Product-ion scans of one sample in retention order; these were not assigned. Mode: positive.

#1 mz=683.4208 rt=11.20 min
up to 10% at m/z 243.0834, 423.2176, 432.1529, 505.5292, 553.3334, 563.4355, 619.1301, 664.4583, 680.7189.
10 to 50% at m/z 181.0418, 189.0576, 209.0956, 225.0368, 353.1439, 354.1012, 431.1444, 439.1882, 454.2220, 455.2230, 479.2335, 480.2341, 481.2357, 552.3350, 557.2778, 558.2842, 580.3610, 606.3807, 607.3922, 608.3925, 665.3911.
over 50% at m/z 327.0790, 353.0986, 453.2168, 579.3537, 605.3774, 683.4229.

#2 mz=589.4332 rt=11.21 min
up to 10% at m/z 289.1771, 331.0692, 358.8797, 449.9745, 455.9176, 587.4524, 587.5444.
10 to 50% at m/z 219.9912, 225.1127, 244.1150, 256.2274, 261.0889, 283.2602, 309.1164, 314.1871, 385.2440, 586.5108, 587.4171.
over 50% at m/z 449.2701, 589.4302.

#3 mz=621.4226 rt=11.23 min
up to 10% at m/z 275.0467, 389.9715, 399.1270, 494.7041, 540.0065, 561.3646, 564.4101, 592.5187, 621.4218.
10 to 50% at m/z 187.1451, 299.0602, 303.2243, 304.1028, 340.2114, 508.3556, 517.6269, 517.9523, 563.4595, 564.4661, 617.9095, 618.4736, 618.6036, 619.3687, 619.5942.
over 50% at m/z 619.4906.

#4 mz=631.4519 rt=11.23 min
up to 10% at m/z 167.9924, 257.0932, 284.0425, 285.0122, 301.0490, 309.1263, 314.1645, 319.2463, 336.3242, 357.0234, 374.1028, 409.1986, 429.2737, 501.2741, 560.3510, 565.4574, 567.9717, 573.2633, 573.5072, 575.4962, 591.4435, 599.4949, 599.9926, 612.5004, 625.8686, 626.9404, 628.4128, 628.5678, 629.5552, 631.4481.
10 to 50% at m/z 225.0403, 265.1964, 564.4805, 629.4493.
over 50% at m/z 563.4699.

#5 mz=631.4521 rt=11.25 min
up to 10% at m/z 184.9511, 223.0657, 224.0651, 251.1596, 341.0101, 355.0683, 397.3752, 471.0901, 564.5720, 573.4786, 589.4243, 611.7863, 629.2230, 629.6559.
10 to 50% at m/z 257.2226, 265.1910, 357.0693, 372.1745, 564.4635, 629.4604, 629.5641.
over 50% at m/z 563.4642.

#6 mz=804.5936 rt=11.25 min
up to 10% at m/z 215.0491, 243.0581, 264.9134, 299.0615, 309.2791, 350.2622, 392.2681, 457.2824, 468.3555, 503.1906, 536.3989, 557.2669, 563.4577, 579.3551, 604.4542, 607.3523, 629.4304, 642.4234, 654.9969, 683.3569, 683.4147, 684.4210, 691.4456, 692.4642, 693.0096, 693.4604, 707.5029, 720.4255, 722.5963, 742.5056, 746.4201, 766.5396, 768.5418, 801.5869.
10 to 50% at m/z 802.5964.
over 50% at m/z 804.5976.

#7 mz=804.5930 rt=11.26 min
up to 10% at m/z 287.1407, 290.1354, 309.2816, 311.2471, 377.2802, 383.3105, 406.2656, 411.1583, 487.3199, 488.2229, 521.4633, 548.3857, 557.2826, 558.2900, 564.4768, 603.4153, 604.5023, 607.3696, 612.5630, 619.2076, 649.4719, 684.4116, 688.3578, 691.4416, 692.4649, 745.3488, 746.4216, 746.5436, 757.6293, 784.6836, 801.5430, 801.5767, 802.5812.
10 to 50% at m/z 251.0663, 476.3410.
over 50% at m/z 804.5978.

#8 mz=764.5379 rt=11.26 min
up to 10% at m/z 235.1111, 239.0876, 243.0998, 260.1427, 279.0723, 302.0595, 410.9086, 411.2072, 480.3337, 502.4119, 523.4456, 581.3567, 582.4074, 594.3902, 649.4460, 666.1818, 670.4276, 703.5184, 764.5267.
10 to 50% at m/z 233.1070, 284.0606, 299.0860, 371.2422, 453.2167, 579.3643, 579.5507, 580.3691, 705.3898, 706.4084, 707.4976, 707.5343, 760.5314, 761.5345, 762.5126.
over 50% at m/z 705.5057, 706.4995.

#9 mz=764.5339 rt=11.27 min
up to 10% at m/z 228.0439, 241.1595, 271.1279, 309.1264, 309.2972, 316.1119, 323.0983, 378.1921, 406.2436, 417.0345, 455.2352, 468.3043, 546.3551, 565.3738, 590.3757, 591.3526, 638.3325, 649.4999, 651.4163, 679.4714, 703.4874, 704.3188, 705.8558, 706.3994, 707.3549, 761.5447, 762.5502.
10 to 50% at m/z 453.2125, 580.3612, 581.3633, 705.4103, 706.5032, 707.5067, 727.4786.
over 50% at m/z 579.3561, 705.5020.

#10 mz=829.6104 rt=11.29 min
up to 10% at m/z 217.1043, 234.0749, 241.1585, 281.1467, 305.1990, 307.2555, 309.2627, 315.2168, 335.1530, 409.3157, 415.2438, 416.2903, 487.3311, 490.4980, 563.3752, 601.5289, 629.5360, 636.9265, 652.5539, 695.4759, 698.4485, 708.3787, 769.6858, 771.4911, 776.4882, 791.6393, 808.7441, 826.6390, 826.7622, 827.5165, 827.6979.
10 to 50% at m/z 308.2657, 579.3470, 705.5165, 706.5109.
over 50% at m/z 829.6132.

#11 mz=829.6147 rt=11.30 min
up to 10% at m/z 177.1307, 217.1014, 233.1708, 251.1144, 264.0823, 299.0621, 306.2496, 308.2652, 329.1035, 331.3100, 335.2249, 417.2451, 453.2156, 459.2885, 575.5013, 600.0156, 610.4780, 630.9606, 632.4061, 651.4532, 708.6266, 717.4921, 722.9255, 740.5649, 749.4222, 761.3812, 773.9402, 774.4278, 798.9678, 825.4288, 825.6248.
10 to 50% at m/z 349.2657, 579.3765, 705.4868, 827.6838.
over 50% at m/z 829.6152.

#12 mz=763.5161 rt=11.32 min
up to 10% at m/z 226.0421, 356.0750, 360.0261, 429.2871, 528.3741, 596.4730, 607.3881, 617.4612, 648.2780, 651.4421, 655.3775, 761.5529, 761.6605.
10 to 50% at m/z 222.9767, 255.1559, 301.0549, 445.2293, 447.2851, 453.2127, 455.2220, 479.2253, 551.3237, 580.3629, 637.3554, 657.4147, 664.3196, 683.6942, 694.3405, 699.9800, 705.4345, 705.5437, 706.4302, 761.6275.
over 50% at m/z 579.3557, 705.4998, 706.4956.

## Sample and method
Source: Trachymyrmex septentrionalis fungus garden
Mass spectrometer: maXis
Study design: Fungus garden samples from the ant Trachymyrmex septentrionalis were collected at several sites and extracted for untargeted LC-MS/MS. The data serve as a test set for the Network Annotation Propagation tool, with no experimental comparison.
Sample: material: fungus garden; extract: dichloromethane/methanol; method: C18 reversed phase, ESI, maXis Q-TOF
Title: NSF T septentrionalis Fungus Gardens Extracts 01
